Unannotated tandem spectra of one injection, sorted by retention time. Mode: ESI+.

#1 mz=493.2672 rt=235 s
idx,peak_mz,Intensity
1,107.090,2045
2,213.109,2085
3,227.119,2085
4,245.131,2166
5,251.121,3381
6,265.138,2064
7,475.221,2693
8,475.256,3623
9,476.232,2307
10,476.265,2935
11,477.280,1821
12,491.207,3481
13,491.263,10000
14,493.269,9736

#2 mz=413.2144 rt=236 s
idx,peak_mz,Intensity
1,105.037,4009
2,125.048,3698
3,129.026,4009
4,134.106,4167
5,165.082,3592
6,181.096,4529
7,189.120,4060
8,211.105,7603
9,301.141,4270
10,377.222,3750
11,378.230,3698
12,395.244,6873
13,411.157,7603
14,411.204,10000

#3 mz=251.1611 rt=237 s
idx,peak_mz,Intensity
1,160.997,822
2,193.113,453
3,199.085,429
4,203.041,500
5,207.097,489
6,211.088,644
7,217.129,524
8,229.038,500
9,233.154,358
10,235.200,620
11,237.051,238
12,251.159,10000

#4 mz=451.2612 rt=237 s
idx,peak_mz,Intensity
1,159.032,852
2,163.082,1470
3,247.086,874
4,261.092,1129
5,285.085,852
6,287.146,874
7,295.137,1012
8,393.188,948
9,395.192,1182
10,431.191,1512
11,435.218,959
12,449.215,4496
13,449.251,7062
14,451.264,10000

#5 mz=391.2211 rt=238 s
idx,peak_mz,Intensity
1,95.085,4086
2,139.101,3193
3,149.061,3149
4,215.091,3064
5,217.141,3234
6,233.071,3108
7,315.192,3490
8,355.228,3830
9,371.274,3363
10,373.206,6255
11,373.230,5063
12,389.164,4810
13,389.194,10000
14,389.262,3618

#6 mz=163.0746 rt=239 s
idx,peak_mz,Intensity
1,101.089,939
2,103.059,1265
3,105.030,1954
4,163.073,10000

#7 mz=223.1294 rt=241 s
idx,peak_mz,Intensity
1,81.065,743
2,84.052,845
3,97.993,676
4,107.081,1166
5,123.104,845
6,125.093,1047
7,155.100,1182
8,163.079,1166
9,163.099,997
10,170.093,1115
11,191.100,1149
12,215.060,811
13,217.050,845
14,223.130,10000

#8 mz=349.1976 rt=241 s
idx,peak_mz,Intensity
1,99.038,557
2,105.037,989
3,162.067,539
4,165.076,521
5,183.108,778
6,193.120,574
7,221.115,981
8,291.159,654
9,293.168,1219
10,295.068,530
11,315.204,1104
12,333.200,1299
13,347.142,760
14,349.194,10000

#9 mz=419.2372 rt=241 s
idx,peak_mz,Intensity
1,167.096,5459
2,182.070,5540
3,186.106,5459
4,189.109,10000
5,191.052,6458
6,217.118,5689
7,219.074,5614
8,223.102,7308
9,248.074,6538
10,261.108,9845
11,282.074,6229
12,367.249,7922
13,401.225,8921
14,417.210,6538

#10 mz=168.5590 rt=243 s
idx,peak_mz,Intensity
1,105.019,2515
2,105.036,10000
3,107.004,2264
4,123.114,503
5,133.007,1887
6,141.109,1981
7,141.124,1698
8,148.991,1163
9,151.068,1289

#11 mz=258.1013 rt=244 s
idx,peak_mz,Intensity
1,103.066,5789
2,105.021,6226
3,160.991,6139
4,161.130,6139
5,163.071,8946
6,164.078,7979
7,179.082,6401
8,188.003,6313
9,195.141,10000
10,197.010,8066
11,209.067,6401
12,239.069,7280
13,240.136,5524
14,241.138,5789

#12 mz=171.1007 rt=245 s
idx,peak_mz,Intensity
1,83.026,2333
2,96.080,1667
3,99.043,10000
4,99.066,1667
5,101.023,6557
6,104.996,3667
7,107.088,4112
8,108.089,4112
9,111.041,9886
10,131.103,7669
11,135.051,667

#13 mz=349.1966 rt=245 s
idx,peak_mz,Intensity
1,82.030,219
2,121.106,190
3,153.092,213
4,190.079,200
5,195.094,290
6,211.079,277
7,233.104,232
8,246.010,200
9,249.083,252
10,285.160,268
11,311.190,239
12,333.204,203
13,347.179,484
14,349.198,10000

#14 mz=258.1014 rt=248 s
idx,peak_mz,Intensity
1,105.033,8867
2,117.089,2568
3,160.844,2294
4,160.995,2477
5,163.072,6392
6,164.082,4556
7,178.995,4189
8,197.011,10000
9,215.022,8809
10,219.179,2172
11,239.123,2263
12,240.125,3088
13,241.170,2233
14,255.059,2324

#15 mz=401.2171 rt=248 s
idx,peak_mz,Intensity
1,99.007,6484
2,107.091,6392
3,111.081,7133
4,111.101,6760
5,125.097,6944
6,164.074,8150
7,193.112,6484
8,213.112,8518
9,232.139,6484
10,295.156,6760
11,381.230,7777
12,383.166,7409
13,385.187,7409
14,399.305,10000

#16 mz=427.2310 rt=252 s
idx,peak_mz,Intensity
1,97.060,370
2,99.042,360
3,149.040,381
4,160.994,365
5,197.111,360
6,203.135,392
7,249.153,408
8,266.139,403
9,267.165,387
10,375.256,397
11,419.024,370
12,425.214,2991
13,425.249,1214
14,427.237,10000

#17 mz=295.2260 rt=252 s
idx,peak_mz,Intensity
1,99.049,2227
2,99.084,5658
3,121.099,3505
4,123.052,3467
5,141.071,2190
6,151.117,2299
7,175.159,2262
8,189.109,7955
9,190.117,2811
10,193.033,2153
11,193.090,2481
12,235.135,2920
13,275.120,2738
14,277.216,10000

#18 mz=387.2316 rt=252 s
idx,peak_mz,Intensity
1,107.089,7617
2,111.046,5905
3,159.077,5905
4,195.068,7144
5,199.134,9139
6,245.132,9045
7,263.097,6478
8,337.211,9711
9,351.225,10000
10,353.235,7522
11,370.235,8761
12,385.144,6189
13,385.197,7617
14,385.285,7905

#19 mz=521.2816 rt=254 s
idx,peak_mz,Intensity
1,219.031,1860
2,227.135,2507
3,257.142,2119
4,261.095,2816
5,261.113,2144
6,262.115,2455
7,267.157,8530
8,365.138,1860
9,402.041,2093
10,485.213,1887
11,505.297,2377
12,519.165,1938
13,519.234,3800
14,519.282,10000

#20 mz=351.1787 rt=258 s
idx,peak_mz,Intensity
1,103.039,851
2,121.108,888
3,187.057,706
4,189.096,706
5,189.132,1119
6,191.108,681
7,195.105,1010
8,201.146,876
9,237.121,876
10,279.113,997
11,307.195,985
12,319.120,681
13,349.189,2981
14,351.179,10000

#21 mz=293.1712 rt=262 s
idx,peak_mz,Intensity
1,93.056,1138
2,165.089,1002
3,177.090,926
4,183.099,2489
5,189.087,880
6,189.129,865
7,195.134,1017
8,196.060,1108
9,197.023,986
10,235.131,1381
11,250.081,880
12,269.111,926
13,277.214,956
14,293.171,10000

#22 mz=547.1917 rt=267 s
idx,peak_mz,Intensity
1,149.059,497
2,219.140,784
3,233.084,1986
4,233.121,522
5,235.095,667
6,244.033,490
7,261.110,928
8,335.155,686
9,337.103,10000
10,339.179,803
11,354.185,509
12,462.288,490
13,544.254,667
14,545.304,1920

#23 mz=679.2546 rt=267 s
idx,peak_mz,Intensity
1,337.043,818
2,337.106,5308
3,338.103,1426
4,351.175,1317
5,351.214,3269
6,352.210,1088
7,353.234,823
8,355.249,612
9,363.207,499
10,365.075,1025
11,365.135,10000
12,366.137,2126
13,369.199,486
14,677.385,1016

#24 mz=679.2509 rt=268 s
idx,peak_mz,Intensity
1,337.042,516
2,337.104,5454
3,338.111,795
4,349.161,630
5,349.189,410
6,351.180,709
7,351.221,1370
8,353.226,705
9,363.140,394
10,364.191,449
11,365.135,10000
12,366.139,2488
13,367.115,662
14,367.160,520

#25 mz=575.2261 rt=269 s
idx,peak_mz,Intensity
1,227.126,609
2,233.073,1633
3,261.114,4883
4,262.117,739
5,308.191,547
6,335.184,708
7,337.100,10000
8,338.105,2335
9,365.081,1031
10,365.131,3552
11,366.147,646
12,367.205,627
13,555.320,578
14,573.297,1056

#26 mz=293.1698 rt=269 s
idx,peak_mz,Intensity
1,101.060,1901
2,102.043,2177
3,128.137,1956
4,149.129,2314
5,151.075,2148
6,161.138,2727
7,233.164,2396
8,235.130,5425
9,259.197,1736
10,274.177,3635
11,275.152,2122
12,277.217,2866
13,291.160,2424
14,293.171,10000

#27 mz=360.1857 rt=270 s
idx,peak_mz,Intensity
1,95.088,1638
2,127.106,1737
3,131.060,1663
4,149.059,10000
5,150.075,2407
6,163.029,2629
7,163.069,9878
8,169.079,1663
9,215.123,1638
10,261.113,1886
11,305.217,1761
12,323.206,1737
13,341.224,2605
14,342.148,1638

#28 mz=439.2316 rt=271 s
idx,peak_mz,Intensity
1,99.041,932
2,117.069,657
3,201.130,1102
4,229.146,583
5,257.159,572
6,281.177,593
7,282.195,1345
8,294.170,614
9,422.211,593
10,422.349,710
11,437.135,583
12,437.216,3262
13,437.256,1589
14,439.228,10000

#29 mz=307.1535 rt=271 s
idx,peak_mz,Intensity
1,99.044,3642
2,137.057,4666
3,149.055,2975
4,149.100,3128
5,205.120,6823
6,207.139,3899
7,223.126,3948
8,251.199,3385
9,269.008,3642
10,289.139,4307
11,291.174,6256
12,291.202,10000
13,305.134,3026
14,305.184,3385

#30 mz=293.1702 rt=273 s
idx,peak_mz,Intensity
1,93.055,4300
2,111.079,3271
3,123.041,9906
4,151.108,4065
5,167.029,3224
6,183.099,6029
7,223.134,2991
8,235.134,6541
9,248.161,2944
10,264.068,3691
11,275.205,5606
12,277.199,10000
13,291.148,4532
14,291.190,3597

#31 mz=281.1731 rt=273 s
idx,peak_mz,Intensity
1,83.088,1877
2,133.095,1949
3,153.125,1263
4,157.127,1029
5,179.142,1029
6,179.160,1119
7,191.174,1263
8,208.145,956
9,261.200,1155
10,262.144,1101
11,263.121,1335
12,263.159,1119
13,279.159,1516
14,281.169,10000

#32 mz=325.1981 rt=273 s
idx,peak_mz,Intensity
1,115.089,1793
2,127.123,2101
3,129.064,2661
4,137.099,2354
5,155.108,1821
6,181.054,2157
7,203.107,1848
8,211.133,2073
9,249.201,2129
10,261.183,2942
11,283.261,1989
12,289.185,1848
13,323.181,4678
14,325.195,10000

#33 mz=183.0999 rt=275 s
idx,peak_mz,Intensity
1,95.088,2141
2,108.061,479
3,141.961,671
4,149.126,1693
5,154.941,2076
6,159.967,1821
7,165.098,1182
8,165.117,1757
9,165.161,2396
10,165.793,1150
11,183.098,10000

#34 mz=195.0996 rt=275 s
idx,peak_mz,Intensity
1,133.065,3613
2,137.025,3743
3,159.110,3547
4,195.098,10000

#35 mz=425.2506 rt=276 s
idx,peak_mz,Intensity
1,120.051,3459
2,159.021,3990
3,167.107,4149
4,190.114,3510
5,223.130,5533
6,237.148,3564
7,243.186,3405
8,249.150,3884
9,265.181,3246
10,312.138,3564
11,407.228,3405
12,409.251,5056
13,423.227,10000
14,423.268,4789

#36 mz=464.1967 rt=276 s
idx,peak_mz,Intensity
1,120.050,3730
2,135.122,4519
3,149.069,3956
4,153.097,5425
5,237.082,4236
6,261.095,4858
7,261.116,5874
8,281.115,4575
9,306.126,5255
10,341.097,10000
11,342.104,3843
12,365.150,4292
13,462.173,3673
14,462.252,4802

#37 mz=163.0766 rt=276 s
idx,peak_mz,Intensity
1,105.035,3567
2,113.954,2273
3,123.079,1748
4,139.002,2448
5,163.073,10000

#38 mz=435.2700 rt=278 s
idx,peak_mz,Intensity
1,149.048,403
2,153.095,314
3,163.109,323
4,227.129,399
5,231.118,412
6,239.132,454
7,399.235,340
8,415.208,391
9,415.242,467
10,417.266,484
11,418.233,318
12,433.196,832
13,433.253,1851
14,435.265,10000

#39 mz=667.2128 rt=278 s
idx,peak_mz,Intensity
1,219.096,1440
2,335.185,2159
3,337.104,8140
4,339.210,1740
5,349.208,1660
6,353.096,10000
7,353.203,2900
8,354.092,6362
9,354.223,1820
10,355.241,1820
11,365.132,1880
12,365.195,2100
13,665.356,3120
14,665.420,1920

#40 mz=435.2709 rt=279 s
idx,peak_mz,Intensity
1,147.068,353
2,179.109,341
3,196.063,333
4,209.079,444
5,245.126,657
6,263.125,349
7,275.152,300
8,319.157,333
9,353.207,312
10,389.240,312
11,415.238,464
12,433.157,687
13,433.246,2527
14,435.268,10000

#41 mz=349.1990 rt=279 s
idx,peak_mz,Intensity
1,93.072,2065
2,95.086,1390
3,151.102,1350
4,173.072,1575
5,195.086,1963
6,223.082,1738
7,227.149,1411
8,237.163,1451
9,255.059,1248
10,333.151,1493
11,341.150,1288
12,347.147,1779
13,347.169,1860
14,349.204,10000

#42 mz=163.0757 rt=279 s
idx,peak_mz,Intensity
1,105.034,3188
2,113.752,973
3,131.049,1271
4,135.746,324
5,148.565,2108
6,163.073,10000

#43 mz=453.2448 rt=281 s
idx,peak_mz,Intensity
1,111.074,510
2,163.098,605
3,165.092,510
4,189.107,999
5,210.123,699
6,227.120,510
7,233.078,1298
8,269.111,503
9,412.167,564
10,435.241,584
11,437.249,523
12,451.156,1107
13,451.237,1957
14,453.243,10000

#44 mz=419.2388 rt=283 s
idx,peak_mz,Intensity
1,109.103,437
2,207.102,471
3,227.131,942
4,233.118,443
5,239.072,454
6,400.210,630
7,400.246,886
8,401.229,721
9,401.259,721
10,404.200,471
11,417.177,692
12,417.220,1186
13,417.264,494
14,419.243,10000

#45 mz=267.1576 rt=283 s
idx,peak_mz,Intensity
1,97.066,725
2,97.103,220
3,141.084,352
4,164.076,330
5,165.131,560
6,213.142,406
7,225.084,461
8,230.114,912
9,232.020,736
10,249.141,1472
11,251.105,505
12,251.190,593
13,261.098,428
14,267.154,10000

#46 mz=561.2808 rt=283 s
idx,peak_mz,Intensity
1,125.094,3844
2,181.125,3704
3,189.112,4683
4,213.114,7303
5,227.130,10000
6,323.187,5800
7,337.099,5731
8,353.099,4927
9,353.199,5102
10,397.216,4019
11,465.285,4927
12,543.278,7165
13,559.239,4439
14,559.299,7583

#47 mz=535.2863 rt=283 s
idx,peak_mz,Intensity
1,141.073,1199
2,245.147,1724
3,261.106,1774
4,263.125,1511
5,307.123,1232
6,323.186,1560
7,335.176,2233
8,337.171,1265
9,338.124,1445
10,349.211,2135
11,419.231,2184
12,464.310,1281
13,533.259,5386
14,533.311,10000

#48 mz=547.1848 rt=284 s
idx,peak_mz,Intensity
1,233.079,1366
2,285.058,587
3,291.107,612
4,337.108,10000
5,337.217,679
6,338.099,1735
7,339.112,1375
8,345.171,972
9,365.133,704
10,512.292,620
11,527.359,712
12,545.232,671
13,545.283,1357
14,545.347,1014

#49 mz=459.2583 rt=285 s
idx,peak_mz,Intensity
1,227.118,5786
2,228.127,4409
3,233.074,3308
4,235.096,3542
5,245.141,5786
6,253.147,10000
7,261.100,3857
8,271.145,6968
9,295.166,3149
10,423.249,3464
11,441.250,5708
12,443.217,4448
13,457.253,3623
14,457.319,5078

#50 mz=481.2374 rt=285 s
idx,peak_mz,Intensity
1,127.105,1323
2,157.097,1815
3,184.103,1248
4,207.129,2155
5,262.125,1379
6,293.138,1285
7,319.193,1305
8,339.219,1305
9,461.224,1229
10,461.272,1305
11,478.340,1626
12,479.245,2683
13,479.304,3857
14,481.235,10000

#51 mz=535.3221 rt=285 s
idx,peak_mz,Intensity
1,160.097,1374
2,219.104,1770
3,277.179,1638
4,295.180,2053
5,323.169,3426
6,337.104,3013
7,365.131,2109
8,419.231,3032
9,515.276,2260
10,515.308,1676
11,519.299,1450
12,533.309,9904
13,533.381,1638
14,535.326,10000

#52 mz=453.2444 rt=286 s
idx,peak_mz,Intensity
1,121.100,361
2,133.096,328
3,227.126,1693
4,249.061,370
5,265.135,389
6,307.193,361
7,327.116,352
8,351.216,854
9,400.237,370
10,431.138,370
11,434.285,361
12,435.269,333
13,451.265,3462
14,453.243,10000

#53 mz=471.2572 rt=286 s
idx,peak_mz,Intensity
1,164.096,1019
2,181.112,1212
3,189.112,1062
4,227.124,10000
5,228.126,1438
6,233.076,1620
7,245.140,3079
8,261.106,5459
9,283.149,2157
10,433.258,1041
11,453.246,4421
12,453.325,1105
13,469.127,1094
14,469.210,1169

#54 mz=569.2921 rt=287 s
idx,peak_mz,Intensity
1,161.097,1024
2,167.090,758
3,179.107,974
4,245.138,1073
5,333.196,1161
6,337.115,1299
7,338.109,728
8,397.224,758
9,566.374,2795
10,567.225,1388
11,567.288,2520
12,567.325,2883
13,567.363,1378
14,569.286,10000

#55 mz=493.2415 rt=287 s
idx,peak_mz,Intensity
1,125.098,2440
2,163.107,2927
3,181.073,2544
4,183.099,3171
5,221.027,2891
6,233.077,4774
7,249.149,2508
8,307.193,2508
9,361.170,2508
10,459.241,4008
11,490.253,3589
12,490.312,3310
13,491.265,10000
14,491.300,6028

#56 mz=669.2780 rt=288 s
idx,peak_mz,Intensity
1,169.100,1354
2,185.131,1367
3,227.123,1185
4,337.101,2148
5,352.222,1237
6,353.188,1420
7,355.282,1289
8,429.184,1953
9,489.215,1406
10,549.217,1693
11,609.251,2605
12,667.292,2539
13,667.331,3738
14,669.272,10000

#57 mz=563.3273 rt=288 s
idx,peak_mz,Intensity
1,123.039,2222
2,233.078,3115
3,247.120,2173
4,249.131,1859
5,291.114,1859
6,319.151,2464
7,337.104,4784
8,365.230,1884
9,391.219,2583
10,421.238,2730
11,547.319,2077
12,560.319,1836
13,561.270,3840
14,561.323,10000

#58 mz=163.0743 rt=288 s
idx,peak_mz,Intensity
1,105.006,1467
2,105.036,4792
3,122.062,1760
4,163.072,10000

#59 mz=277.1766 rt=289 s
idx,peak_mz,Intensity
1,131.048,475
2,139.116,448
3,169.107,518
4,193.128,492
5,203.059,448
6,205.028,536
7,215.109,527
8,218.110,633
9,220.136,580
10,223.164,536
11,233.139,782
12,260.141,492
13,275.277,606
14,277.174,10000

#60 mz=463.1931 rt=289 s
idx,peak_mz,Intensity
1,95.084,1023
2,233.071,1240
3,243.082,1307
4,247.133,1364
5,253.151,767
6,255.163,1373
7,261.107,805
8,270.143,805
9,347.116,1837
10,443.263,1004
11,461.217,2311
12,461.263,1771
13,461.298,1600
14,463.198,10000

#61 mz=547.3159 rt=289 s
idx,peak_mz,Intensity
1,233.080,1105
2,245.121,678
3,307.149,804
4,333.176,1147
5,337.103,10000
6,338.112,1976
7,339.092,695
8,397.207,862
9,509.353,854
10,527.294,1650
11,529.282,913
12,544.387,745
13,545.283,1097
14,545.345,1768

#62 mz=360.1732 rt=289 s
idx,peak_mz,Intensity
1,105.024,4341
2,126.098,3022
3,137.094,3403
4,161.089,2979
5,163.078,10000
6,164.075,3618
7,167.109,3022
8,175.105,2979
9,179.100,2937
10,225.116,5913
11,297.129,3022
12,323.223,4937
13,341.191,3574
14,345.224,3362

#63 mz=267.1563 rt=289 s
idx,peak_mz,Intensity
1,99.042,594
2,155.035,734
3,157.087,540
4,169.097,562
5,179.100,713
6,198.117,734
7,209.118,637
8,221.196,648
9,247.132,572
10,248.159,551
11,249.150,1566
12,251.164,616
13,251.209,702
14,267.155,10000

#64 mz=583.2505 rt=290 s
idx,peak_mz,Intensity
1,267.114,227
2,267.164,400
3,269.133,1272
4,270.137,256
5,335.210,470
6,337.031,367
7,337.103,10000
8,337.230,613
9,338.108,2439
10,338.242,293
11,339.104,256
12,580.351,209
13,581.289,635
14,581.332,513

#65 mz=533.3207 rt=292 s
idx,peak_mz,Intensity
1,190.030,2428
2,195.106,2637
3,223.098,3237
4,227.096,3132
5,261.093,2769
6,373.196,2742
7,373.229,4126
8,389.226,3630
9,515.346,2664
10,531.210,2507
11,531.257,4805
12,531.290,7832
13,531.339,3186
14,533.315,10000

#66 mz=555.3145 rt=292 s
idx,peak_mz,Intensity
1,95.051,2759
2,99.036,1919
3,127.082,1847
4,227.119,2903
5,227.165,2134
6,261.107,3406
7,289.096,2014
8,307.158,2374
9,367.217,2637
10,387.214,1895
11,539.299,2183
12,553.291,3669
13,553.330,4580
14,555.315,10000

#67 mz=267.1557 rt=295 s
idx,peak_mz,Intensity
1,95.052,616
2,95.090,796
3,139.117,1321
4,153.075,826
5,185.046,991
6,230.196,721
7,245.045,721
8,249.131,991
9,249.152,1261
10,250.156,225
11,251.192,1141
12,265.134,1396
13,265.196,1081
14,267.156,10000

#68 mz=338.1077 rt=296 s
idx,peak_mz,Intensity
1,147.114,274
2,163.117,297
3,221.145,317
4,236.133,317
5,239.101,321
6,252.064,283
7,263.084,326
8,285.187,456
9,319.227,772
10,327.256,278
11,336.093,461
12,336.185,600
13,336.236,638
14,338.109,10000

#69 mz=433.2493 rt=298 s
idx,peak_mz,Intensity
1,98.073,1090
2,233.080,1267
3,247.091,1008
4,249.150,1090
5,255.021,1254
6,261.076,994
7,261.125,1090
8,345.188,954
9,396.290,954
10,417.218,981
11,417.259,1294
12,431.200,1581
13,431.257,2357
14,433.249,10000

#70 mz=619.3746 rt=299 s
idx,peak_mz,Intensity
1,227.132,1770
2,261.113,1924
3,279.151,4570
4,307.187,2096
5,337.105,4897
6,365.088,2800
7,365.132,10000
8,369.219,1666
9,379.222,1700
10,435.199,2147
11,459.200,1615
12,601.374,1804
13,617.338,3574
14,619.373,4089

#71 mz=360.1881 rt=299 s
idx,peak_mz,Intensity
1,98.054,1937
2,105.036,2559
3,153.084,1722
4,163.077,10000
5,164.083,1937
6,183.089,1244
7,187.156,1411
8,197.111,1316
9,201.153,1292
10,249.093,1268
11,277.056,1339
12,303.137,1339
13,307.226,1578
14,341.208,1268

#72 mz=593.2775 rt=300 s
idx,peak_mz,Intensity
1,279.155,10000
2,280.123,1164
3,280.171,1210
4,289.143,1388
5,335.169,1378
6,337.104,6826
7,338.083,969
8,339.101,1155
9,407.191,1415
10,410.231,1108
11,437.196,1173
12,591.272,2915
13,591.320,3640
14,591.350,3286

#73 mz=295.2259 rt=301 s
idx,peak_mz,Intensity
1,79.054,1887
2,171.115,1758
3,177.134,2339
4,179.105,1952
5,189.096,2903
6,189.117,3064
7,233.224,1919
8,259.210,2097
9,261.222,1952
10,277.216,10000
11,278.216,2435
12,279.214,3130
13,293.176,3081
14,295.222,5757

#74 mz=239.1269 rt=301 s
idx,peak_mz,Intensity
1,95.066,3479
2,95.086,1794
3,105.012,1978
4,105.032,3589
5,152.980,2051
6,155.075,2563
7,163.017,2637
8,163.075,10000
9,164.071,2014
10,171.070,1904
11,172.938,1941
12,192.070,1868
13,223.153,2271
14,223.180,2673

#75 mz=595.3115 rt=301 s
idx,peak_mz,Intensity
1,279.157,2993
2,279.231,827
3,280.103,906
4,281.136,827
5,307.091,795
6,337.081,921
7,337.110,1614
8,365.127,874
9,483.312,795
10,592.351,850
11,593.242,1000
12,593.317,2583
13,593.369,882
14,595.312,10000

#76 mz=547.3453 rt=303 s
idx,peak_mz,Intensity
1,97.104,1626
2,189.114,3945
3,233.076,2395
4,245.136,1986
5,337.101,10000
6,338.099,3479
7,359.240,4553
8,369.230,3308
9,371.217,1559
10,387.195,1968
11,387.241,7300
12,511.332,1692
13,529.332,6035
14,545.339,1835

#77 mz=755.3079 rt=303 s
idx,peak_mz,Intensity
1,169.102,6756
2,183.109,6550
3,211.060,5240
4,267.163,5033
5,313.180,5446
6,365.132,5378
7,381.227,7446
8,515.232,5722
9,575.239,9514
10,635.272,9790
11,695.297,9100
12,751.438,6829
13,753.332,7308
14,753.396,10000

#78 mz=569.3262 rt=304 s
idx,peak_mz,Intensity
1,99.038,2712
2,207.106,1864
3,227.128,3318
4,228.142,1913
5,245.121,1888
6,321.191,1816
7,337.101,2324
8,338.107,2252
9,397.209,2131
10,566.298,2058
11,566.343,2300
12,567.273,3003
13,567.357,6196
14,569.327,10000

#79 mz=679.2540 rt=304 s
idx,peak_mz,Intensity
1,123.078,378
2,317.167,414
3,335.189,550
4,337.102,6162
5,338.098,1042
6,349.211,369
7,365.133,10000
8,366.094,541
9,366.140,2384
10,369.078,660
11,563.344,440
12,677.308,545
13,677.385,941
14,677.451,1007

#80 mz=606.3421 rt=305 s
idx,peak_mz,Intensity
1,185.123,3826
2,189.101,4128
3,227.133,6592
4,261.107,5570
5,262.114,3524
6,337.107,5872
7,349.163,5075
8,365.102,5305
9,365.140,10000
10,365.195,3409
11,375.226,3600
12,401.229,6819
13,604.351,4283
14,604.407,4962

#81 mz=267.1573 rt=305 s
idx,peak_mz,Intensity
1,121.065,890
2,121.103,777
3,141.117,902
4,173.097,602
5,209.092,677
6,209.114,677
7,244.049,739
8,245.044,664
9,249.096,652
10,249.189,514
11,251.207,927
12,265.191,689
13,265.253,689
14,267.155,10000

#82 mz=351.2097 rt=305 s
idx,peak_mz,Intensity
1,152.075,2525
2,183.104,2321
3,227.066,2184
4,251.083,2014
5,273.161,2184
6,282.259,2082
7,292.187,3447
8,315.189,2594
9,317.248,2424
10,331.185,2800
11,333.204,2116
12,335.151,2219
13,349.155,2866
14,349.195,10000

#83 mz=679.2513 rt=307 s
idx,peak_mz,Intensity
1,335.223,866
2,337.037,582
3,337.107,5972
4,337.233,1002
5,338.104,1732
6,339.089,623
7,363.218,695
8,365.133,10000
9,366.118,1615
10,366.140,1538
11,367.144,632
12,387.148,623
13,677.314,708
14,677.376,1074

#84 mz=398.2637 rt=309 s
idx,peak_mz,Intensity
1,123.042,5825
2,151.111,6891
3,161.107,6796
4,165.092,9611
5,191.052,10000
6,211.095,5630
7,219.038,7185
8,282.244,7863
9,282.289,6697
10,293.205,6697
11,300.286,7280
12,323.176,8057
13,335.194,6502
14,396.220,6991

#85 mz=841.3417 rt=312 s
idx,peak_mz,Intensity
1,195.100,1218
2,363.181,1234
3,369.183,1218
4,383.208,1138
5,397.229,1250
6,437.191,2115
7,457.169,1154
8,481.209,1378
9,525.331,1186
10,601.243,2035
11,781.215,2035
12,781.327,3237
13,782.276,2115
14,841.346,10000

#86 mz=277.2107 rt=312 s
idx,peak_mz,Intensity
1,93.066,4250
2,113.092,4084
3,125.096,4500
4,135.086,6499
5,137.075,5669
6,142.090,4084
7,165.128,10000
8,165.168,5581
9,181.120,4084
10,189.117,4834
11,207.147,5415
12,241.181,4250
13,258.184,4583
14,277.208,9165

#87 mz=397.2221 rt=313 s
idx,peak_mz,Intensity
1,107.082,4787
2,127.114,5284
3,178.165,4714
4,205.149,4930
5,242.123,5073
6,265.173,5143
7,361.190,5429
8,369.167,4643
9,369.202,4787
10,378.189,6429
11,379.224,5570
12,380.223,5000
13,381.222,5786
14,395.115,10000

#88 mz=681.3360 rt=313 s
idx,peak_mz,Intensity
1,267.108,587
2,293.155,515
3,337.101,8428
4,337.234,587
5,338.102,1938
6,365.135,10000
7,365.200,726
8,366.140,2720
9,397.211,637
10,415.230,681
11,647.309,809
12,679.349,892
13,679.455,1379
14,681.345,7451

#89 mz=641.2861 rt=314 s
idx,peak_mz,Intensity
1,171.104,1638
2,227.061,1959
3,245.071,1689
4,263.059,1808
5,279.221,1418
6,323.190,1892
7,335.215,1571
8,337.103,1418
9,453.145,1926
10,453.185,3293
11,454.175,1858
12,639.303,3008
13,639.343,2246
14,641.291,10000

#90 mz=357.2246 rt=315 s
idx,peak_mz,Intensity
1,121.033,2728
2,141.117,2311
3,147.079,3637
4,147.116,2500
5,148.074,2880
6,163.077,8902
7,164.060,2349
8,177.122,2387
9,179.074,10000
10,189.117,2728
11,321.244,2349
12,355.190,3145
13,355.221,3333
14,355.289,5721

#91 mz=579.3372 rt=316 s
idx,peak_mz,Intensity
1,235.133,1892
2,245.072,1593
3,245.138,1772
4,261.115,1653
5,267.139,3606
6,267.160,5098
7,311.123,3008
8,335.218,3765
9,337.096,5815
10,337.232,1514
11,347.171,1614
12,421.265,1653
13,576.295,2788
14,577.338,10000

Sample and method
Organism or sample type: Homo sapiens
MS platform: maXis
Clinical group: deceased
Material: skin swab
Extract: 80% methanol
Treatment: decomposition of donor body outdoors
Method: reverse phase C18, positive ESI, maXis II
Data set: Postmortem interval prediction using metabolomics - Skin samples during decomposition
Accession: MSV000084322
